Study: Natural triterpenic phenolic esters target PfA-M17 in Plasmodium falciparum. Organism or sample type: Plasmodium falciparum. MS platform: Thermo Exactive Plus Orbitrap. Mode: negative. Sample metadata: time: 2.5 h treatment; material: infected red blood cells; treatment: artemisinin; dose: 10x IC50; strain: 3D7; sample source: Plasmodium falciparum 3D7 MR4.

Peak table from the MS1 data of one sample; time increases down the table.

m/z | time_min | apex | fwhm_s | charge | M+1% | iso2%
161.045 | 1.39 | 2.1e6 | 8 | - | - | -
422.143 | 1.39 | 2.1e6 | 10 | 1 | 15 | -
237.065 | 1.39 | 7.8e5 | 3 | - | - | -
320.075 | 1.41 | 2.8e6 | 10 | - | - | -
130.062 | 1.41 | 7.9e5 | 7 | 1 | 5 | -
323.078 | 1.42 | 2.9e6 | 14 | - | - | -
425.146 | 1.42 | 1.6e6 | 13 | 1 | 17 | 4
281.031 | 1.42 | 7.5e5 | 13 | 1 | 5 | -
297.122 | 1.45 | 9.4e5 | 8 | 1 | 13 | -
244.084 | 1.45 | 6.5e5 | 16 | - | - | -
272.090 | 1.45 | 5.7e5 | 16 | 1 | 13 | -
215.033 | 1.45 | 5.5e5 | 12 | 1 | 11 | 36
387.145 | 1.45 | 4.9e5 | 6 | 1 | 18 | -
154.062 | 1.47 | 8.5e5 | 5 | 1 | 11 | -
294.120 | 1.48 | 1.9e6 | 7 | 1 | 13 | -
242.086 | 1.48 | 5.0e5 | 16 | - | - | -
415.184 | 1.49 | 3.9e6 | 6 | 1 | 16 | 2
242.073 | 1.49 | 5.4e5 | 13 | - | - | -
242.085 | 1.49 | 5.2e5 | 7 | - | - | -
130.051 | 1.50 | 1.2e6 | 6 | - | - | -
88.040 | 1.50 | 1.0e6 | 6 | - | - | -
242.074 | 1.50 | 5.8e5 | 8 | - | - | -
154.062 | 1.53 | 1.1e6 | 8 | - | - | -
149.045 | 1.53 | 4.7e5 | 13 | - | - | -
116.929 | 1.54 | 1.1e6 | 10 | - | - | -
196.059 | 1.56 | 5.4e5 | 13 | - | - | -
324.083 | 1.58 | 1.8e6 | 12 | 1 | 10 | -
222.015 | 1.58 | 1.6e6 | 12 | - | - | -
116.072 | 1.61 | 3.5e6 | 2 | - | - | -
96.970 | 1.61 | 5.0e5 | 12 | - | - | -
387.118 | 1.62 | 8.2e5 | 7 | 1 | 13 | -
116.929 | 1.64 | 1.4e6 | 7 | - | - | -
296.135 | 1.65 | 1.2e6 | 5 | 1 | 12 | -
156.991 | 1.65 | 2.8e6 | 5 | - | - | -
299.138 | 1.65 | 1.3e6 | 5 | 1 | 10 | -
211.001 | 1.65 | 1.2e6 | 8 | 1 | 6 | -
376.152 | 1.65 | 4.7e5 | 6 | 1 | 11 | -
96.970 | 1.66 | 6.1e5 | 4 | - | - | -
280.078 | 1.67 | 2.4e6 | 7 | 1 | 9 | 1
255.133 | 1.67 | 1.9e6 | 5 | 1 | 12 | -
362.081 | 1.67 | 9.3e5 | 8 | 1 | 13 | -
271.022 | 1.67 | 8.9e5 | 8 | 1 | 8 | -
214.049 | 1.67 | 6.1e5 | 7 | 1 | 8 | 7
116.928 | 1.69 | 1.5e6 | 2 | - | - | -
128.072 | 1.70 | 8.4e5 | 2 | - | - | -
169.048 | 1.71 | 4.9e5 | 56 | 1 | 7 | -
387.026 | 1.72 | 1.4e6 | 14 | 1 | 11 | -
305.023 | 1.74 | 4.5e6 | 16 | 1 | 9 | 2
320.997 | 1.74 | 9.8e5 | 20 | - | - | -
156.991 | 1.75 | 3.7e6 | 4 | 1 | 5 | -
116.929 | 1.75 | 1.6e6 | 5 | - | - | -
238.994 | 1.75 | 8.6e5 | 23 | 1 | 7 | -
403.000 | 1.75 | 4.7e5 | 13 | - | - | -
156.991 | 1.77 | 3.6e6 | 5 | - | - | -
210.075 | 1.77 | 2.6e6 | 7 | 1 | 8 | -
292.078 | 1.78 | 7.6e5 | 6 | 1 | 12 | -
116.929 | 1.80 | 1.8e6 | 3 | - | - | -
96.970 | 1.81 | 6.2e5 | 11 | - | - | -
116.929 | 1.82 | 1.8e6 | 3 | - | - | -
168.067 | 1.82 | 1.2e6 | 3 | - | - | -
116.929 | 1.86 | 1.9e6 | 2 | - | - | -
96.970 | 1.91 | 6.2e5 | 4 | - | - | -
253.086 | 1.97 | 1.8e6 | 4 | 1 | 8 | 4
116.929 | 2.01 | 2.4e6 | 8 | - | - | -
409.100 | 2.01 | 1.8e6 | 13 | - | - | -
96.970 | 2.01 | 6.4e5 | 7 | - | - | -
230.047 | 2.05 | 4.6e6 | 7 | 1 | 7 | 4
319.077 | 2.05 | 5.5e5 | 5 | 1 | 10 | 7
312.050 | 2.06 | 8.2e5 | 8 | 1 | 11 | 4
116.929 | 2.12 | 2.4e6 | 6 | - | - | -
174.957 | 2.13 | 6.6e5 | 45 | - | - | -
149.047 | 2.13 | 6.5e5 | 5 | - | - | -
96.970 | 2.14 | 6.8e5 | 5 | - | - | -
156.991 | 2.16 | 2.2e6 | 2 | - | - | -
174.957 | 2.16 | 6.8e5 | 4 | - | - | -
116.929 | 2.20 | 2.5e6 | 5 | - | - | -
96.970 | 2.21 | 7.0e5 | 3 | - | - | -
203.067 | 2.27 | 7.9e5 | 7 | 1 | 7 | -
333.050 | 2.33 | 8.3e5 | 6 | 1 | 12 | -
217.003 | 2.35 | 1.3e6 | 31 | - | - | -
155.002 | 2.35 | 6.5e5 | 58 | - | - | -
96.970 | 2.37 | 7.5e5 | 3 | - | - | -
189.052 | 2.42 | 4.4e6 | 8 | 1 | 6 | 1
271.055 | 2.42 | 4.9e5 | 8 | 1 | 9 | -
96.970 | 2.44 | 6.9e5 | 4 | - | - | -
246.073 | 2.45 | 6.2e5 | 7 | 1 | 9 | -
253.086 | 2.46 | 2.1e6 | 3 | 1 | 10 | 1
174.957 | 2.46 | 8.5e5 | 16 | - | - | -
96.970 | 2.48 | 7.6e5 | 5 | - | - | -
130.087 | 2.49 | 3.8e6 | 2 | - | - | -
219.062 | 2.50 | 6.0e5 | 6 | 1 | 8 | 33
174.957 | 2.52 | 1.1e6 | 4 | - | - | -
213.094 | 2.53 | 5.2e5 | 3 | 1 | 12 | -
294.094 | 2.54 | 6.7e5 | 9 | 1 | 13 | -
174.957 | 2.57 | 1.2e6 | 23 | - | - | -
228.064 | 2.58 | 5.8e5 | 9 | 1 | 9 | -
261.182 | 2.59 | 1.8e6 | 5 | 1 | 13 | -
226.075 | 2.59 | 1.0e6 | 8 | 1 | 9 | 4
96.970 | 2.60 | 6.8e5 | 8 | - | - | -
226.145 | 2.61 | 5.6e5 | 5 | - | - | -
128.036 | 2.64 | 1.3e6 | 2 | - | - | -
299.122 | 2.65 | 1.4e6 | 5 | 1 | 12 | -
150.042 | 2.66 | 1.2e6 | 4 | 1 | 6 | -
158.939 | 2.66 | 7.8e5 | 9 | - | - | -
128.035 | 2.67 | 5.0e6 | 2 | - | - | -
87.045 | 2.67 | 4.7e6 | 2 | - | - | -
116.929 | 2.68 | 4.7e6 | 25 | - | - | -
228.049 | 2.68 | 2.3e6 | 5 | 1 | 8 | 1
160.935 | 2.68 | 1.0e6 | 4 | - | - | -
337.063 | 2.69 | 1.0e6 | 13 | 1 | 12 | -
168.028 | 2.69 | 1.0e6 | 4 | 1 | 6 | -
96.970 | 2.69 | 4.7e5 | 7 | - | - | -
244.023 | 2.70 | 6.4e5 | 4 | - | - | -
117.929 | 2.70 | 5.7e5 | 37 | 1 | 10 | -
116.929 | 2.71 | 4.5e6 | 3 | - | - | -
183.971 | 2.71 | 5.1e5 | 3 | - | - | -
146.042 | 2.72 | 2.4e6 | 3 | - | - | -
243.098 | 2.72 | 1.0e6 | 7 | - | - | -
119.035 | 2.72 | 6.3e5 | 8 | - | - | -
226.145 | 2.72 | 5.0e5 | 2 | - | - | -
130.944 | 2.72 | 4.8e5 | 11 | - | - | -
160.935 | 2.73 | 9.2e5 | 8 | - | - | -
145.997 | 2.73 | 6.5e5 | 4 | - | - | -
141.017 | 2.75 | 1.5e6 | 4 | - | - | -
331.055 | 2.75 | 7.5e5 | 24 | 1 | 15 | -
117.929 | 2.75 | 5.4e5 | 2 | - | - | -
484.116 | 2.76 | 5.5e5 | 11 | 1 | 19 | -
201.981 | 2.77 | 5.9e5 | 6 | 1 | 4 | -
102.056 | 2.78 | 1.9e6 | 6 | - | - | -
226.145 | 2.78 | 4.9e5 | 4 | - | - | -
230.086 | 2.79 | 5.3e5 | 4 | - | - | -
245.971 | 2.80 | 1.8e6 | 7 | - | - | -
146.021 | 2.80 | 4.9e5 | 3 | - | - | -
181.070 | 2.82 | 1.6e6 | 7 | 1 | 4 | -
119.035 | 2.82 | 8.0e5 | 11 | - | - | -
134.047 | 2.82 | 4.7e5 | 5 | - | - | -
141.092 | 2.83 | 7.7e5 | 15 | 1 | 8 | -
116.929 | 2.85 | 3.5e6 | 3 | - | - | -
102.056 | 2.86 | 3.5e6 | 3 | - | - | -
129.039 | 2.86 | 1.3e6 | 14 | 1 | 4 | -
183.971 | 2.86 | 8.4e5 | 18 | - | - | -
201.981 | 2.86 | 6.2e5 | 11 | - | - | -
245.971 | 2.86 | 2.0e6 | 13 | 1 | 7 | -
244.023 | 2.86 | 9.0e5 | 11 | - | - | -
146.049 | 2.88 | 3.8e6 | 5 | 1 | 4 | 3
146.050 | 2.88 | 3.5e6 | 3 | 1 | 4 | 3
102.056 | 2.88 | 3.4e6 | 6 | - | - | -
146.058 | 2.88 | 2.2e6 | 3 | 1 | 7 | -
145.795 | 2.88 | 7.4e5 | 5 | - | - | -
141.017 | 2.90 | 5.9e5 | 5 | 1 | 8 | -
87.045 | 2.95 | 5.0e6 | 3 | - | - | -
226.145 | 2.95 | 5.9e5 | 13 | - | - | -
146.033 | 2.97 | 1.0e6 | 2 | - | - | -
135.031 | 2.97 | 5.0e5 | 2 | - | - | -
146.058 | 2.98 | 1.1e6 | 3 | - | - | -
116.929 | 2.99 | 3.5e6 | 20 | - | - | -
244.023 | 2.99 | 9.8e5 | 13 | - | - | -
168.028 | 2.99 | 6.2e5 | 4 | - | - | -
87.045 | 3.00 | 5.0e6 | 5 | - | - | -
146.094 | 3.00 | 7.6e5 | 5 | - | - | -
145.998 | 3.00 | 6.5e5 | 3 | - | - | -
141.017 | 3.02 | 1.9e6 | 5 | - | - | -
87.045 | 3.05 | 4.3e6 | 3 | - | - | -
168.028 | 3.05 | 8.6e5 | 3 | - | - | -
141.017 | 3.08 | 3.0e6 | 5 | - | - | -
304.066 | 3.08 | 6.2e5 | 8 | - | - | -
87.045 | 3.11 | 4.6e6 | 2 | - | - | -
228.049 | 3.12 | 2.4e6 | 18 | 1 | 8 | 1
217.034 | 3.12 | 5.0e5 | 9 | 1 | 9 | -
128.035 | 3.12 | 4.9e6 | 6 | - | - | -
87.045 | 3.12 | 4.4e6 | 4 | - | - | -
168.028 | 3.12 | 1.0e6 | 13 | 1 | 5 | -
160.936 | 3.14 | 7.9e5 | 4 | - | - | -
237.091 | 3.15 | 4.9e5 | 33 | - | - | -
141.017 | 3.16 | 4.4e6 | 9 | - | - | -
226.145 | 3.17 | 5.9e5 | 27 | - | - | -
250.031 | 3.18 | 6.1e5 | 15 | 1 | 8 | -
156.991 | 3.22 | 6.8e5 | 27 | - | - | -
130.087 | 3.27 | 1.2e6 | 3 | - | - | -
96.970 | 3.28 | 6.5e5 | 14 | - | - | -
201.025 | 3.28 | 4.9e5 | 11 | 1 | 7 | -
116.929 | 3.29 | 2.9e6 | 6 | - | - | -
373.209 | 3.31 | 2.2e6 | 7 | 1 | 17 | 2
217.003 | 3.34 | 1.6e6 | 25 | - | - | -
132.030 | 3.34 | 8.2e5 | 2 | - | - | -
232.975 | 3.34 | 4.7e5 | 27 | 1 | 9 | 96
223.020 | 3.35 | 8.4e5 | 19 | 1 | 7 | -
249.978 | 3.35 | 6.1e5 | 29 | - | - | -
418.833 | 3.36 | 4.9e5 | 28 | - | - | -
130.087 | 3.37 | 9.5e5 | 12 | - | - | -
96.970 | 3.38 | 6.6e5 | 3 | - | - | -
116.929 | 3.39 | 3.1e6 | 8 | - | - | -
137.041 | 3.41 | 9.3e5 | 3 | - | - | -
158.939 | 3.42 | 8.0e5 | 24 | - | - | -
96.970 | 3.42 | 6.0e5 | 7 | - | - | -
87.045 | 3.43 | 4.2e6 | 2 | - | - | -
160.936 | 3.43 | 7.2e5 | 2 | - | - | -
250.093 | 3.44 | 6.3e5 | 13 | 1 | 10 | -
115.004 | 3.46 | 5.7e5 | 4 | - | - | -
88.040 | 3.47 | 1.2e6 | 4 | - | - | -
160.935 | 3.49 | 8.8e5 | 11 | - | - | -
226.145 | 3.50 | 5.8e5 | 8 | - | - | -
116.929 | 3.51 | 2.7e6 | 4 | - | - | -
132.028 | 3.51 | 8.0e5 | 5 | - | - | -
137.040 | 3.53 | 3.7e6 | 4 | - | - | -
214.033 | 3.53 | 2.2e6 | 37 | 1 | 7 | -
133.033 | 3.54 | 3.8e6 | 5 | - | - | -
134.034 | 3.54 | 7.2e5 | 2 | - | - | -
115.004 | 3.55 | 1.2e6 | 6 | - | - | -
116.929 | 3.56 | 2.6e6 | 3 | - | - | -
158.939 | 3.58 | 7.1e5 | 9 | 1 | 3 | -
137.041 | 3.60 | 4.5e6 | 4 | - | - | -
116.929 | 3.62 | 2.6e6 | 3 | - | - | -
133.033 | 3.63 | 5.0e6 | 3 | - | - | -
87.045 | 3.63 | 4.5e6 | 3 | - | - | -
160.935 | 3.63 | 6.9e5 | 8 | - | - | -
226.145 | 3.63 | 5.3e5 | 7 | - | - | -
132.028 | 3.65 | 1.6e6 | 9 | 1 | 4 | -
382.173 | 3.66 | 1.4e6 | 7 | 1 | 19 | 2
134.034 | 3.67 | 1.1e6 | 8 | - | - | -
158.939 | 3.67 | 5.8e5 | 5 | - | - | -
141.017 | 3.67 | 2.0e6 | 12 | - | - | -
115.004 | 3.68 | 1.9e6 | 2 | - | - | -
174.956 | 3.68 | 5.7e5 | 5 | - | - | -
87.045 | 3.69 | 4.3e6 | 6 | - | - | -
88.040 | 3.69 | 3.0e6 | 5 | 1 | 4 | -
114.020 | 3.69 | 7.4e5 | 3 | 1 | 6 | -
292.060 | 3.70 | 8.8e5 | 22 | - | - | -
265.068 | 3.72 | 1.6e6 | 16 | 1 | 9 | -
115.004 | 3.73 | 1.9e6 | 11 | - | - | -
231.955 | 3.74 | 1.1e6 | 22 | 1 | 5 | 3
114.020 | 3.74 | 6.5e5 | 5 | - | - | -
87.045 | 3.75 | 4.0e6 | 3 | - | - | -
88.040 | 3.75 | 2.9e6 | 4 | - | - | -
132.033 | 3.76 | 1.8e6 | 5 | - | - | -
88.040 | 3.77 | 3.0e6 | 11 | - | - | -
174.957 | 3.78 | 5.7e5 | 31 | - | - | -
114.020 | 3.79 | 5.8e5 | 8 | - | - | -
146.046 | 3.91 | 9.9e5 | 24 | - | - | -
141.017 | 3.92 | 2.9e6 | 8 | - | - | -
87.045 | 3.93 | 4.4e6 | 2 | - | - | -
189.052 | 3.93 | 8.7e5 | 14 | 1 | 6 | -
160.935 | 3.93 | 8.0e5 | 48 | - | - | -
171.041 | 3.94 | 1.1e6 | 14 | 1 | 7 | -
87.045 | 3.97 | 4.5e6 | 2 | - | - | -
158.939 | 4.03 | 7.9e5 | 15 | 1 | 2 | -
96.970 | 4.03 | 6.0e5 | 13 | - | - | -
87.045 | 4.04 | 5.0e6 | 7 | - | - | -
141.017 | 4.08 | 3.6e6 | 4 | - | - | -
87.045 | 4.10 | 4.9e6 | 2 | - | - | -
141.092 | 4.12 | 6.1e5 | 66 | - | - | -
141.017 | 4.13 | 4.2e6 | 10 | - | - | -
246.073 | 4.18 | 1.7e6 | 24 | 1 | 9 | -
341.147 | 4.18 | 1.1e6 | 8 | 1 | 15 | 1
228.063 | 4.18 | 5.1e5 | 23 | 1 | 11 | -
96.970 | 4.21 | 6.5e5 | 6 | - | - | -
116.929 | 4.24 | 2.7e6 | 22 | - | - | -
547.122 | 4.24 | 2.3e6 | 15 | 1 | 18 | 4
132.030 | 4.26 | 2.4e6 | 2 | - | - | -
119.035 | 4.27 | 7.0e5 | 31 | - | - | -
141.017 | 4.29 | 4.2e6 | 7 | - | - | -
219.077 | 4.29 | 6.8e5 | 8 | 1 | 11 | -
141.092 | 4.29 | 6.7e5 | 9 | - | - | -
141.017 | 4.32 | 4.2e6 | 4 | - | - | -
146.046 | 4.32 | 6.7e5 | 40 | - | - | -
141.092 | 4.33 | 6.6e5 | 8 | - | - | -
119.035 | 4.34 | 7.0e5 | 3 | - | - | -
96.970 | 4.34 | 6.4e5 | 4 | - | - | -
360.116 | 4.37 | 6.4e5 | 21 | - | - | -
132.030 | 4.38 | 1.4e6 | 4 | - | - | -
87.045 | 4.39 | 5.0e6 | 2 | - | - | -
116.929 | 4.39 | 2.5e6 | 4 | - | - | -
119.035 | 4.40 | 6.6e5 | 7 | - | - | -
141.017 | 4.41 | 4.1e6 | 6 | - | - | -
96.970 | 4.41 | 6.3e5 | 4 | - | - | -
132.030 | 4.46 | 1.2e6 | 7 | - | - | -
96.970 | 4.47 | 6.1e5 | 8 | - | - | -
116.929 | 4.48 | 2.8e6 | 2 | - | - | -
119.035 | 4.50 | 7.0e5 | 6 | - | - | -
141.092 | 4.53 | 7.4e5 | 6 | - | - | -
116.929 | 4.55 | 3.1e6 | 19 | - | - | -
132.030 | 4.55 | 9.4e5 | 3 | - | - | -
141.017 | 4.57 | 3.2e6 | 2 | - | - | -
467.035 | 4.58 | 1.5e6 | 20 | 1 | 10 | 2
96.970 | 4.64 | 6.3e5 | 7 | - | - | -
141.017 | 4.68 | 4.0e6 | 8 | - | - | -
233.078 | 4.68 | 8.3e5 | 23 | - | - | -
96.970 | 4.77 | 6.8e5 | 6 | - | - | -
116.929 | 4.83 | 2.6e6 | 3 | - | - | -
141.017 | 4.88 | 4.3e6 | 3 | - | - | -
116.929 | 4.89 | 2.7e6 | 11 | - | - | -
141.017 | 4.90 | 4.7e6 | 11 | - | - | -
290.099 | 4.90 | 9.8e5 | 21 | 1 | 11 | -
155.002 | 4.90 | 7.8e5 | 118 | - | - | -
96.970 | 4.90 | 7.6e5 | 9 | - | - | -
119.035 | 4.90 | 7.4e5 | 14 | - | - | -
87.045 | 4.93 | 5.1e6 | 3 | - | - | -
96.970 | 4.95 | 6.8e5 | 6 | - | - | -
87.045 | 4.97 | 4.8e6 | 3 | - | - | -
116.929 | 4.98 | 2.5e6 | 4 | - | - | -
116.929 | 5.02 | 2.6e6 | 7 | - | - | -
291.989 | 5.05 | 4.7e5 | 72 | - | - | -
141.017 | 5.06 | 4.2e6 | 4 | - | - | -
179.056 | 5.06 | 2.9e6 | 15 | 1 | 6 | 1
249.978 | 5.06 | 1.2e6 | 50 | - | - | -
141.017 | 5.09 | 3.9e6 | 10 | - | - | -
287.889 | 5.09 | 5.0e5 | 121 | - | - | -
116.929 | 5.14 | 2.2e6 | 5 | - | - | -
272.089 | 5.17 | 2.5e6 | 18 | - | - | -
333.059 | 5.19 | 1.4e6 | 19 | - | - | -
425.081 | 5.22 | 9.8e5 | 17 | 1 | 15 | 2
116.929 | 5.24 | 2.3e6 | 2 | - | - | -
384.099 | 5.28 | 6.7e5 | 10 | 1 | 16 | 5
135.030 | 5.31 | 1.6e6 | 4 | - | - | -
277.054 | 5.32 | 1.5e6 | 15 | - | - | -
196.054 | 5.33 | 2.2e6 | 14 | 1 | 2 | 1
391.110 | 5.34 | 5.0e5 | 10 | 1 | 13 | -
258.038 | 5.36 | 1.9e6 | 27 | - | - | -
135.030 | 5.37 | 4.8e6 | 5 | 1 | 4 | 1
475.125 | 5.39 | 7.0e5 | 8 | 1 | 17 | 4
274.105 | 5.39 | 5.3e5 | 16 | - | - | -
242.015 | 5.42 | 5.8e5 | 25 | - | - | -
105.019 | 5.42 | 5.7e5 | 5 | 1 | 3 | -
323.015 | 5.45 | 5.0e5 | 27 | 1 | 9 | -
176.056 | 5.49 | 1.1e6 | 6 | 1 | 7 | -
141.017 | 5.51 | 4.2e6 | 9 | - | - | -
141.017 | 5.53 | 3.8e6 | 4 | - | - | -
247.093 | 5.54 | 4.7e6 | 6 | 1 | 11 | 1
116.929 | 5.54 | 2.4e6 | 7 | - | - | -
116.929 | 5.60 | 2.3e6 | 4 | - | - | -
217.003 | 5.63 | 2.7e6 | 73 | - | - | -
232.975 | 5.63 | 7.7e5 | 76 | - | - | -
272.054 | 5.63 | 6.3e5 | 20 | - | - | -
116.929 | 5.68 | 2.3e6 | 5 | - | - | -
141.017 | 5.72 | 4.4e6 | 12 | - | - | -
267.072 | 5.73 | 2.0e6 | 11 | 1 | 11 | -
201.025 | 5.74 | 7.3e5 | 74 | 1 | 8 | 4
141.017 | 5.82 | 4.3e6 | 4 | - | - | -
418.833 | 5.82 | 8.8e5 | 70 | - | - | -
223.020 | 5.82 | 8.6e5 | 30 | 1 | 7 | -
234.976 | 5.83 | 7.6e5 | 74 | - | - | -
141.017 | 5.84 | 4.5e6 | 11 | - | - | -
249.978 | 5.84 | 1.2e6 | 28 | - | - | -
178.973 | 5.88 | 3.8e6 | 8 | 1 | 2 | 1
254.959 | 5.88 | 5.3e5 | 7 | 1 | 6 | -
174.947 | 5.89 | 1.3e6 | 6 | - | - | -
270.171 | 5.89 | 6.4e5 | 188 | - | - | -
196.895 | 5.90 | 2.7e6 | 3 | - | - | -
220.943 | 5.90 | 5.2e5 | 3 | - | - | -
216.928 | 5.91 | 2.8e6 | 9 | - | - | -
314.905 | 5.91 | 2.1e6 | 9 | - | - | -
117.929 | 5.91 | 4.8e5 | 56 | - | - | -
140.977 | 5.92 | 1.6e6 | 5 | - | - | -
174.957 | 5.92 | 4.8e5 | 12 | - | - | -
160.935 | 5.93 | 1.2e6 | 7 | - | - | -
122.966 | 5.93 | 5.0e5 | 5 | - | - | -
412.882 | 5.94 | 2.0e6 | 10 | - | - | -
226.145 | 5.94 | 7.8e5 | 129 | - | - | -
156.991 | 5.94 | 5.8e5 | 33 | - | - | -
196.894 | 5.96 | 3.4e6 | 8 | - | - | -
510.859 | 5.96 | 1.3e6 | 8 | - | - | -
141.092 | 5.97 | 9.2e5 | 60 | - | - | -
292.915 | 5.97 | 5.3e5 | 5 | - | - | -
194.941 | 5.99 | 1.0e6 | 7 | - | - | -
141.092 | 6.00 | 1.0e6 | 38 | - | - | -
156.991 | 6.00 | 9.3e5 | 3 | - | - | -
608.836 | 6.00 | 6.9e5 | 11 | - | - | -
117.929 | 6.02 | 6.4e5 | 8 | 1 | 10 | -
96.968 | 6.03 | 1.5e6 | 2 | - | - | -
96.960 | 6.03 | 4.7e5 | 3 | - | - | -
178.940 | 6.04 | 6.5e5 | 6 | - | - | -
96.976 | 6.05 | 7.4e5 | 2 | - | - | -
96.996 | 6.05 | 6.8e5 | 2 | - | - | -
194.942 | 6.09 | 1.8e6 | 18 | - | - | -
195.051 | 6.09 | 1.1e6 | 22 | - | - | -
117.929 | 6.10 | 5.7e5 | 3 | - | - | -
156.991 | 6.12 | 2.8e6 | 7 | - | - | -
194.942 | 6.12 | 1.8e6 | 11 | - | - | -
158.925 | 6.17 | 1.3e6 | 5 | - | - | -
140.977 | 6.18 | 2.2e6 | 10 | - | - | -
178.940 | 6.20 | 1.0e6 | 10 | - | - | -
96.980 | 6.20 | 8.1e5 | 2 | - | - | -
174.957 | 6.20 | 5.9e5 | 37 | - | - | -
96.964 | 6.21 | 1.3e6 | 2 | - | - | -
292.916 | 6.21 | 8.2e5 | 15 | - | - | -
122.966 | 6.21 | 7.8e5 | 21 | - | - | -
156.991 | 6.22 | 3.9e6 | 6 | - | - | -
140.977 | 6.23 | 2.4e6 | 5 | - | - | -
158.925 | 6.23 | 1.7e6 | 5 | - | - | -
96.976 | 6.23 | 1.3e6 | 3 | - | - | -
178.940 | 6.24 | 1.2e6 | 5 | - | - | -
96.834 | 6.24 | 8.9e5 | 2 | - | - | -
96.996 | 6.24 | 8.2e5 | 2 | - | - | -
96.987 | 6.25 | 5.5e5 | 2 | - | - | -
164.072 | 6.28 | 1.8e6 | 2 | - | - | -
196.950 | 6.30 | 3.9e6 | 24 | - | - | -
158.925 | 6.31 | 1.8e6 | 3 | - | - | -
140.977 | 6.31 | 2.5e6 | 3 | - | - | -
122.966 | 6.31 | 1.0e6 | 6 | - | - | -
117.929 | 6.31 | 6.2e5 | 33 | - | - | -
